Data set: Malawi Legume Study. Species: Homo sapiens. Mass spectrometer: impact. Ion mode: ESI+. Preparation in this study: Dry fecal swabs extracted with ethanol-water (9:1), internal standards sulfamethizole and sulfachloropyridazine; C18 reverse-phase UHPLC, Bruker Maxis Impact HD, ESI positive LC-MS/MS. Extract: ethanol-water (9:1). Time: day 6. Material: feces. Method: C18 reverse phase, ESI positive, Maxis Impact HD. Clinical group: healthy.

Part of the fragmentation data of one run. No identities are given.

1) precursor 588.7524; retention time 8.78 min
Dominant (above 50% of base peak): [117.092 175.133 186.119 215.124 215.150]
Major (15-50%): [80.948 81.030 157.102 200.958 228.822 248.165 284.787 284.821 291.218 299.140 389.261 400.781 586.038]

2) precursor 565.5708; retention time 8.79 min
Dominant (above 50% of base peak): [282.282 310.313 565.573]
Major (15-50%): [299.312]
Minor (4-15%): [184.884 185.892 226.953 281.301 282.191 283.281 284.819 306.022 309.327 311.313 329.202 496.975 562.341 563.375]

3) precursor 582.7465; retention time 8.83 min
Dominant (above 50% of base peak): [117.091 186.128 244.169]
Major (15-50%): [81.038 87.044 99.083 157.111 175.136 184.888 215.148 226.959 233.175 267.181 273.195 280.263 299.140 487.335 579.344]

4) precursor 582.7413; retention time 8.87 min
Dominant (above 50% of base peak): [81.029 87.045 101.095 117.090 184.884 195.973 205.047 244.172 280.267 299.126 579.364]
Major (15-50%): [157.106 176.140 248.174 263.196 351.226 370.022 507.903]

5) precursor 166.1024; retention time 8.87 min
Dominant (above 50% of base peak): [124.088 166.100]
Minor (4-15%): [125.087 148.088]
Trace (below 4%): [80.947 81.041 84.044 85.046 107.059 108.066 109.075 125.920 126.077 126.844 150.055]

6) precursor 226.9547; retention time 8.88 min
Dominant (above 50% of base peak): [90.977 158.968]
Minor (4-15%): [80.946 90.912 130.066 158.941 169.042 176.981 186.096]

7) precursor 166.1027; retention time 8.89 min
Dominant (above 50% of base peak): [124.088 166.100]
Minor (4-15%): [107.061 125.081 126.069 148.089]
Trace (below 4%): [84.048 85.039 122.099 123.098 125.060 149.092]

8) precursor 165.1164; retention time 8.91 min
Dominant (above 50% of base peak): [124.089]
Major (15-50%): [148.085 165.113]
Minor (4-15%): [87.080 109.076 123.091 125.068 125.084]
Trace (below 4%): [84.045 122.096 123.066 124.056 149.066]

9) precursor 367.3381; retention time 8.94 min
Dominant (above 50% of base peak): [365.138 367.341]
Major (15-50%): [135.112 169.038 184.893 192.182 252.880 324.158]
Minor (4-15%): [137.138 145.106 161.137 189.167 283.234 305.114 320.863 327.340 345.015 365.196]

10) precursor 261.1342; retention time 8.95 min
Dominant (above 50% of base peak): [261.133]
Major (15-50%): [126.030]
Minor (4-15%): [80.943 90.978 129.096 136.053 137.072 201.043 201.111 209.159 218.136 219.122 223.970 243.079]

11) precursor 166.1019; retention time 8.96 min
Dominant (above 50% of base peak): [124.088 166.100]
Minor (4-15%): [107.061 125.075 125.090 148.085 149.080]
Trace (below 4%): [81.041 83.060 123.089]

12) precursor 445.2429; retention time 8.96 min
Dominant (above 50% of base peak): [443.340 445.241]
Major (15-50%): [107.965]
Minor (4-15%): [101.067 121.065 144.078 158.953 174.084 180.072 217.043 272.924 276.027 300.133 307.193 315.095 324.825 386.207 443.231]

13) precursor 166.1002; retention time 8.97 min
Dominant (above 50% of base peak): [124.088 166.099]
Minor (4-15%): [125.076 148.090]
Trace (below 4%): [83.060 84.044 107.060]

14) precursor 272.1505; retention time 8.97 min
Dominant (above 50% of base peak): [270.286 272.153]
Major (15-50%): [230.145 254.251]
Minor (4-15%): [162.101 162.138 180.988 184.895 189.118 191.111 200.099 205.061 213.114 231.142 246.010 252.963]

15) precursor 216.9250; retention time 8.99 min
Dominant (above 50% of base peak): [80.948]
Major (15-50%): [82.943 90.980 110.070 155.149 198.983 200.210 200.931 215.091]

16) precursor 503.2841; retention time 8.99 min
Dominant (above 50% of base peak): [503.289]
Major (15-50%): [184.891]
Minor (4-15%): [82.949 90.975 94.918 168.047 217.055 237.106 300.796 303.106 320.847 342.784 346.395 373.990 427.210 456.852 457.270 501.331]

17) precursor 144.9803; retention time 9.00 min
Dominant (above 50% of base peak): [121.967]
Major (15-50%): [131.961 144.982]
Trace (below 4%): [87.019 123.963]

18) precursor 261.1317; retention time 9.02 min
Dominant (above 50% of base peak): [261.134]
Major (15-50%): [126.029]
Minor (4-15%): [88.075 90.973 158.959 177.126 192.029 216.076 218.141 220.094 220.876 233.898 239.884]

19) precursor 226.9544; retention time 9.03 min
Dominant (above 50% of base peak): [90.977 158.968]
Minor (4-15%): [91.981 140.994 144.122 161.964 184.026 184.988]

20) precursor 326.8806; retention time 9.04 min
Dominant (above 50% of base peak): [90.976 158.964]
Major (15-50%): [325.127]
Minor (4-15%): [91.984 97.069 162.908 173.977 175.063 182.873 184.886 190.011 207.083 207.129 212.884 212.973 283.022 284.156 311.293]

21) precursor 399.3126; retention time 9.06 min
Dominant (above 50% of base peak): [399.313]
Major (15-50%): [397.292]
Minor (4-15%): [140.044 147.013 164.906 179.137 180.031 230.987 233.025 250.894 250.981 268.136 284.819 351.412 354.978 359.163 378.020 386.904]

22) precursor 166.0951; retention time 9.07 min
Dominant (above 50% of base peak): [124.088 166.099]
Minor (4-15%): [125.077 148.090]
Trace (below 4%): [83.050 84.044 111.925 123.088 126.077 137.110 149.059 149.086 151.013]

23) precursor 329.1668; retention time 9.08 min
Dominant (above 50% of base peak): [90.978 207.129]
Major (15-50%): [80.026 101.041 101.072 125.088 143.034 148.087 150.054 158.958 183.064 191.899 193.086 263.995 269.011 282.320 283.150 311.146]

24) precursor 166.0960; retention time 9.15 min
Dominant (above 50% of base peak): [124.088]
Minor (4-15%): [107.062 125.072 148.087]
Trace (below 4%): [83.060 84.047 123.086 124.050 125.095 151.008]

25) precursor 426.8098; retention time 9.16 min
Dominant (above 50% of base peak): [90.976 165.092]
Major (15-50%): [85.101 125.026 141.130 185.115 187.151 208.913 242.845 258.890 286.999 337.905 374.003 407.344 411.361 425.185 425.229 425.292]

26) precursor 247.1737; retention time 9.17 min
Dominant (above 50% of base peak): [124.088]
Major (15-50%): [148.088]
Minor (4-15%): [80.947 107.060 107.969 125.086 165.115 188.083 188.146 190.109 219.130]
Trace (below 4%): [96.081 133.067 146.098 189.120 205.077 206.142 227.969]

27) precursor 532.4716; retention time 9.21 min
Dominant (above 50% of base peak): [226.953 532.476]
Major (15-50%): [90.979 530.349]
Minor (4-15%): [126.029 135.012 139.077 147.018 157.112 158.963 190.027 220.119 223.962 233.029 242.854 243.109 359.739 529.342]

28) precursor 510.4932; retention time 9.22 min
Dominant (above 50% of base peak): [236.240 492.485]
Major (15-50%): [264.272 493.483]
Minor (4-15%): [80.949 171.036 224.243 237.243 254.250 265.267 282.280 474.466 494.480 507.307]
Trace (below 4%): [238.251 252.275 309.710 475.472]

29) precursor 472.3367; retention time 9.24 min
Dominant (above 50% of base peak): [200.948 252.870 472.341]
Major (15-50%): [97.102 135.005 145.066 151.110 158.966 184.976 228.081 239.090 267.118 295.878 338.148 343.041 469.322 470.032 470.214]

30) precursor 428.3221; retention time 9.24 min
Dominant (above 50% of base peak): [165.091 226.951]
Major (15-50%): [90.977 182.867 312.339 381.081 411.346]
Minor (4-15%): [85.103 159.079 173.133 193.124 213.912 221.022 258.894 293.171 337.909 341.197 359.188]

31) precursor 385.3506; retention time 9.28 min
Dominant (above 50% of base peak): [383.276 385.351]
Major (15-50%): [80.949 97.065 341.199]
Minor (4-15%): [80.930 83.063 151.114 168.038 184.895 190.019 195.957 206.173 213.164 216.931 239.094 275.286 284.815]

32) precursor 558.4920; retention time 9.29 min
Dominant (above 50% of base peak): [558.491]
Major (15-50%): [87.044 115.077 168.051 184.891 226.955 241.269 261.184 262.911 295.902 352.896 372.095 399.938 538.529 555.270 555.348 556.377]
Minor (4-15%): [156.010]

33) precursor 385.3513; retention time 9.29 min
Dominant (above 50% of base peak): [383.277 385.348]
Major (15-50%): [82.935 109.068 130.101 137.873 170.035 177.087 184.886 185.135 195.980 216.925 252.881 259.000 317.057 341.196 367.348 383.311]

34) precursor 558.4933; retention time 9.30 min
Dominant (above 50% of base peak): [184.892 226.954 555.445]
Major (15-50%): [136.162 151.083 158.964 173.057 203.128 264.851 284.288 284.920 301.058 311.116 312.255 420.796 429.327 556.548 558.497]

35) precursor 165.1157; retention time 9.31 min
Dominant (above 50% of base peak): [124.087 165.112]
Minor (4-15%): [82.033 83.061 107.060 125.080 125.093 148.089]
Trace (below 4%): [97.078 107.024 108.065 123.095 126.070 137.092 151.016]

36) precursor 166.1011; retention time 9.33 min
Dominant (above 50% of base peak): [124.088 166.099]
Minor (4-15%): [84.047 107.062 125.075 125.091 148.088]
Trace (below 4%): [121.076 150.070 151.004]

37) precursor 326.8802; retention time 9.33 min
Dominant (above 50% of base peak): [90.977]
Major (15-50%): [158.968]
Minor (4-15%): [85.044 99.041 123.043 137.056 149.135 169.034 184.069 191.022 225.075 261.120 267.123 285.822 309.141 325.123 325.167 325.209]

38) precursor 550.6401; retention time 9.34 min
Dominant (above 50% of base peak): [87.045 158.964 243.945 269.013 273.195 298.349 352.822 496.284]
Major (15-50%): [115.080 124.121 151.146 170.034 205.116 215.950 286.967 310.843 341.093 549.049]

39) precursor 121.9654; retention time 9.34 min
Dominant (above 50% of base peak): [121.966]
Major (15-50%): [83.061]
Minor (4-15%): [94.067]

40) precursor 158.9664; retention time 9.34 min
Dominant (above 50% of base peak): [90.977]
Minor (4-15%): [126.030 135.972]
Trace (below 4%): [99.094]

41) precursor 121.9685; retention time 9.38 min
Dominant (above 50% of base peak): [121.968]
Minor (4-15%): [82.067 103.956 119.059]

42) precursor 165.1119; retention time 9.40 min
Dominant (above 50% of base peak): [124.088 165.115]
Major (15-50%): [148.086]
Minor (4-15%): [83.060 123.099 125.073 125.088]
Trace (below 4%): [84.046 84.062 122.070 123.960 126.074 147.100 148.057]

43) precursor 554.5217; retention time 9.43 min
Dominant (above 50% of base peak): [264.271 536.507]
Major (15-50%): [87.044 265.273 282.282 518.488 537.513 551.646]
Minor (4-15%): [352.810 368.183 506.501 507.498 507.552 517.566 519.506 537.446 550.635 552.641]

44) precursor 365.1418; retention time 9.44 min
Dominant (above 50% of base peak): [365.141]
Major (15-50%): [226.954]
Minor (4-15%): [90.974 144.006 158.967 168.039 170.029 182.897 240.004 243.096 253.931 281.744 305.037 307.166 307.227 345.165 363.153 363.251]

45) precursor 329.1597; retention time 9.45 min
Dominant (above 50% of base peak): [329.159]
Major (15-50%): [90.976 158.969 183.064]
Minor (4-15%): [113.056 149.056 164.085 165.123 179.108 203.066 207.120 253.134 263.078 263.977 269.071 327.135 327.220 327.252]

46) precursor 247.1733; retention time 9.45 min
Dominant (above 50% of base peak): [124.088]
Major (15-50%): [165.117]
Minor (4-15%): [108.061 119.061 125.077 125.094 156.080 166.117 190.092]
Trace (below 4%): [145.024 163.081 206.132]

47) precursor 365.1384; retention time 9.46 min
Dominant (above 50% of base peak): [365.140]
Major (15-50%): [226.956]
Minor (4-15%): [90.974 158.973 195.125 197.181 221.130 243.106 363.180]
Trace (below 4%): [125.098 159.968 174.039 225.056 229.959 239.120 247.196 261.080 261.147]

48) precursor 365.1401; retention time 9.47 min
Dominant (above 50% of base peak): [365.137]
Minor (4-15%): [90.975 158.964 226.951 227.968 363.248]
Trace (below 4%): [114.036 141.082 159.090 162.914 199.081 235.104 243.100 249.082 277.192 283.094 363.169 363.216]

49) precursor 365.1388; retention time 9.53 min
Dominant (above 50% of base peak): [365.140]
Minor (4-15%): [90.977 158.964 220.223 226.954 363.171 363.210]
Trace (below 4%): [119.011 161.019 176.972 190.904 213.986 217.105 287.136 287.161 305.222 353.231 363.140]

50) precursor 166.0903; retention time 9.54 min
Dominant (above 50% of base peak): [124.088]
Minor (4-15%): [84.047 125.073 125.093 148.087]
Trace (below 4%): [105.068 107.057 108.006 149.072]

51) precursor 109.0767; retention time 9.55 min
Dominant (above 50% of base peak): [109.076]
Minor (4-15%): [108.080 108.888 109.097]

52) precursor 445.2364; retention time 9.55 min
Dominant (above 50% of base peak): [443.336]
Major (15-50%): [331.955 443.266]
Minor (4-15%): [90.978 101.073 117.088 141.069 167.070 194.119 226.954 230.088 237.107 343.182 371.167 371.233 399.242 443.133 443.226]

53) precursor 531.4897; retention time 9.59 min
Dominant (above 50% of base peak): [531.492]
Minor (4-15%): [226.953]
Trace (below 4%): [90.972 131.061 158.965 171.035 183.061 227.946 252.989 263.954 317.861 354.767 461.228 466.751 485.128 485.306 529.369 529.461]

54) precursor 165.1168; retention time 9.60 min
Dominant (above 50% of base peak): [124.088]
Major (15-50%): [165.114]
Minor (4-15%): [83.062 125.072 125.098 147.092 148.086 149.084]
Trace (below 4%): [81.040 84.044 107.064 109.917 122.082 123.090 124.112 126.101 148.113]

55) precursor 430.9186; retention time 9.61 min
Dominant (above 50% of base peak): [226.952]
Major (15-50%): [90.976 158.967 428.313 429.285 429.326]
Minor (4-15%): [158.939 169.057 184.893 195.976 229.957 240.999 260.086 287.004 343.226 362.919 428.274 428.351]

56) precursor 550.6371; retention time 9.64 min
Dominant (above 50% of base peak): [550.633]
Minor (4-15%): [87.039 90.959 170.033 172.996 184.888 216.924 217.009 226.958 229.150 235.965 261.173 306.088 337.933 344.067 357.139 393.208 547.391]

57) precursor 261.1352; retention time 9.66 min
Dominant (above 50% of base peak): [261.134]
Major (15-50%): [90.977 126.028]
Minor (4-15%): [105.003 158.965 159.082 189.093 194.006 201.103 202.095 245.157]
Trace (below 4%): [161.102 176.110 203.145]

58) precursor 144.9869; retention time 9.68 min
Dominant (above 50% of base peak): [121.967]
Major (15-50%): [144.983]
Minor (4-15%): [123.965 131.960]
Trace (below 4%): [85.040]

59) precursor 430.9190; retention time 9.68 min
Dominant (above 50% of base peak): [90.977 226.955 429.284]
Major (15-50%): [158.966 298.983 428.305 429.323]
Minor (4-15%): [85.026 132.991 145.019 184.896 190.021 231.995 245.079 293.145 294.938 365.143 429.371]

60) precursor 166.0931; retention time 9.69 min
Dominant (above 50% of base peak): [124.087]
Minor (4-15%): [84.043 125.076 148.088 149.092]
Trace (below 4%): [83.058 107.064 126.087 137.106 151.017]
